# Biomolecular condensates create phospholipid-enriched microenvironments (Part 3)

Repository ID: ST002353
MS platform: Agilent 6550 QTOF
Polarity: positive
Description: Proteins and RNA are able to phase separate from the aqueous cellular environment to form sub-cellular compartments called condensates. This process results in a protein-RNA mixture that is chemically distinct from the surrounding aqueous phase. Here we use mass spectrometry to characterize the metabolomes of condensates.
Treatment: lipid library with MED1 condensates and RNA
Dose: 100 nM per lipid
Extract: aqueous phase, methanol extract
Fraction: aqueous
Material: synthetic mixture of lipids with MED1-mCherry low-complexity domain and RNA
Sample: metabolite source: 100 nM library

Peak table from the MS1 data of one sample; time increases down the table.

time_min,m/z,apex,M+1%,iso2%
8.86,182.082,5.0e3,-,-
8.88,410.219,2.0e4,29,-
8.88,287.230,1.1e4,-,-
8.88,426.288,9.5e3,-,-
8.88,172.097,7.5e3,-,-
8.88,212.022,7.1e3,-,-
8.88,137.096,6.1e3,-,-
8.88,284.227,4.5e3,-,-
8.89,215.067,2.2e4,-,-
8.89,259.198,1.1e4,-,-
8.89,444.225,9.7e3,-,-
8.89,269.174,9.3e3,-,-
8.89,365.244,8.2e3,-,-
8.89,363.248,5.6e3,-,-
8.89,241.146,5.0e3,-,-
8.89,298.278,4.9e3,-,-
8.91,303.269,1.1e4,-,-
8.91,279.192,8.5e3,-,-
8.91,256.190,7.6e3,-,-
8.91,278.209,6.8e3,-,-
8.91,330.259,6.1e3,-,-
8.91,227.066,5.6e3,-,-
8.91,353.304,5.4e3,-,-
8.91,358.298,4.7e3,-,-
8.93,224.128,2.3e4,-,-
8.93,197.154,1.8e4,-,-
8.93,285.207,1.5e4,-,-
8.93,391.284,1.4e4,-,-
8.93,334.172,1.3e4,-,-
8.93,348.187,1.3e4,-,-
8.93,239.126,1.2e4,-,-
8.93,238.225,1.0e4,-,-
8.93,376.211,9.8e3,-,-
8.93,413.274,6.4e3,-,-
8.93,372.318,6.3e3,-,-
8.93,363.361,6.1e3,-,-
8.93,274.199,5.5e3,-,-
8.93,193.123,5.4e3,-,-
8.94,266.212,2.0e4,-,-
8.94,235.169,1.8e4,-,-
8.94,114.066,1.7e4,-,-
8.94,285.241,1.4e4,-,-
8.94,224.209,1.4e4,-,-
8.94,194.101,1.1e4,-,-
8.94,343.256,7.5e3,-,-
8.94,147.077,6.9e3,-,-
8.94,413.269,6.5e3,-,-
8.94,399.249,6.0e3,-,-
8.94,316.249,6.0e3,-,-
8.94,171.107,5.5e3,-,-
8.94,813.575,5.5e3,-,-
8.94,265.143,5.4e3,-,-
8.94,262.251,5.3e3,-,-
8.94,333.312,5.3e3,-,-
8.94,207.100,4.9e3,-,-
8.94,183.138,4.8e3,-,-
8.96,104.070,1.3e4,-,-
8.96,359.184,9.4e3,-,-
8.96,396.242,8.0e3,-,-
8.96,227.129,7.8e3,-,-
8.96,183.077,6.5e3,-,-
8.96,337.210,6.1e3,-,-
8.96,414.250,5.7e3,-,-
8.96,201.112,5.6e3,-,-
8.96,194.080,5.6e3,-,-
8.96,127.075,5.2e3,-,-
8.96,214.184,5.2e3,-,-
8.96,375.363,4.3e3,-,-
8.98,252.240,2.0e4,-,-
8.98,120.065,1.9e4,-,-
8.98,185.153,1.1e4,-,-
8.98,250.144,8.1e3,-,-
8.98,474.961,6.0e3,-,-
8.98,412.235,6.0e3,-,-
8.98,207.173,5.7e3,-,-
8.98,647.102,5.6e3,-,-
8.98,228.201,5.6e3,-,-
8.98,61.039,5.4e3,-,-
8.98,340.216,5.3e3,-,-
8.98,236.202,4.6e3,-,-
8.99,216.124,3.3e4,22,-
8.99,740.464,1.9e4,35,-
8.99,267.124,1.5e4,-,-
8.99,249.185,1.2e4,-,-
8.99,335.146,1.1e4,-,-
8.99,376.994,9.6e3,-,-
8.99,709.017,9.3e3,-,-
8.99,711.014,9.1e3,-,-
8.99,713.012,8.8e3,-,-
8.99,194.116,8.6e3,-,-
8.99,337.234,7.1e3,-,-
8.99,814.076,5.4e3,-,-
8.99,331.300,5.4e3,-,-
8.99,125.095,5.2e3,-,-
8.99,385.333,5.1e3,-,-
8.99,139.111,4.7e3,-,-
9.01,219.099,3.4e4,-,-
9.01,364.099,2.1e4,-,-
9.01,299.258,1.3e4,-,-
9.01,327.255,1.3e4,-,-
9.01,153.093,8.8e3,-,-
9.01,212.167,8.1e3,-,-
9.01,211.129,7.9e3,-,-
9.01,155.106,6.6e3,-,-
9.01,192.101,6.0e3,-,-
9.01,430.249,5.9e3,-,-
9.01,378.991,5.6e3,-,-
9.01,233.115,5.5e3,-,-
9.01,306.205,5.5e3,-,-
9.01,137.061,5.5e3,-,-
9.01,286.210,5.3e3,-,-
9.03,154.086,2.8e4,-,-
9.03,253.043,1.9e4,-,-
9.03,188.075,1.3e4,-,-
9.03,289.115,1.2e4,-,-
9.03,276.189,1.2e4,-,-
9.03,224.165,1.2e4,-,-
9.03,356.244,8.2e3,-,-
9.03,379.250,7.3e3,-,-
9.03,234.186,7.3e3,-,-
9.03,289.139,7.1e3,-,-
9.03,459.270,6.1e3,-,-
9.03,156.078,6.0e3,-,-
9.03,374.363,5.9e3,-,-
9.03,214.087,5.8e3,-,-
9.03,309.123,5.0e3,-,-
9.04,72.044,1.6e4,-,-
9.04,402.235,1.3e4,-,-
9.04,191.105,1.1e4,-,-
9.04,133.069,1.1e4,-,-
9.04,213.088,8.8e3,-,-
9.04,213.113,7.1e3,-,-
9.04,301.142,6.1e3,-,-
9.06,178.107,1.6e4,-,-
9.06,357.272,9.0e3,-,-
9.06,707.018,7.9e3,59,-
9.06,296.204,7.7e3,-,-
9.06,157.059,6.7e3,-,-
9.06,235.204,6.7e3,-,-
9.06,270.173,6.1e3,-,-
9.06,413.336,5.8e3,-,-
9.06,397.340,5.7e3,-,-
9.06,284.225,5.1e3,-,-
9.06,119.053,4.7e3,-,-
9.06,151.084,4.4e3,-,-
9.08,353.233,2.4e4,-,-
9.08,703.022,1.4e4,50,86
9.08,341.198,1.2e4,-,-
9.08,301.213,1.0e4,-,-
9.08,383.322,6.7e3,-,-
9.08,357.303,6.7e3,-,-
9.08,199.100,6.1e3,-,-
9.08,385.261,5.6e3,-,-
9.09,421.335,6.9e3,-,-
9.09,258.242,6.4e3,-,-
9.09,346.257,4.8e3,-,-
9.09,360.272,4.7e3,-,-
9.09,300.215,4.4e3,-,-
9.11,327.289,1.0e4,-,-
9.11,346.332,9.9e3,-,-
9.11,204.110,8.7e3,-,-
9.11,255.158,8.4e3,-,-
9.11,195.108,6.8e3,-,-
9.11,356.312,5.9e3,-,-
9.11,370.333,5.2e3,-,-
9.13,125.071,4.0e4,-,-
9.13,238.152,3.5e4,-,-
9.13,138.091,2.7e4,-,-
9.13,701.022,1.6e4,47,-
9.13,309.205,1.5e4,-,-
9.13,641.109,1.3e4,-,-
9.13,257.177,1.3e4,-,-
9.13,1045.038,6.7e3,-,-
9.13,285.135,5.8e3,-,-
9.13,240.163,5.8e3,-,-
9.13,358.293,5.7e3,-,-
9.13,347.333,4.7e3,-,-
9.13,324.187,4.4e3,-,-
9.13,201.149,4.3e3,-,-
9.14,139.087,3.9e4,-,-
9.14,220.170,1.9e4,-,-
9.14,239.154,1.7e4,-,-
9.14,252.171,1.6e4,-,-
9.14,1047.035,9.2e3,65,69
9.14,524.022,7.5e3,61,-
9.14,523.024,6.0e3,-,-
9.14,276.157,6.0e3,-,-
9.14,369.335,6.0e3,-,-
9.14,706.453,5.9e3,-,-
9.14,258.209,5.9e3,-,-
9.14,344.206,5.4e3,-,-
9.14,231.175,5.3e3,-,-
9.14,934.640,5.3e3,-,-
9.14,192.104,4.6e3,-,-
9.16,220.145,4.1e4,-,-
9.16,353.012,3.1e4,-,-
9.16,239.163,1.7e4,-,-
9.16,111.053,1.4e4,-,-
9.16,253.179,9.0e3,-,-
9.16,794.995,7.0e3,-,-
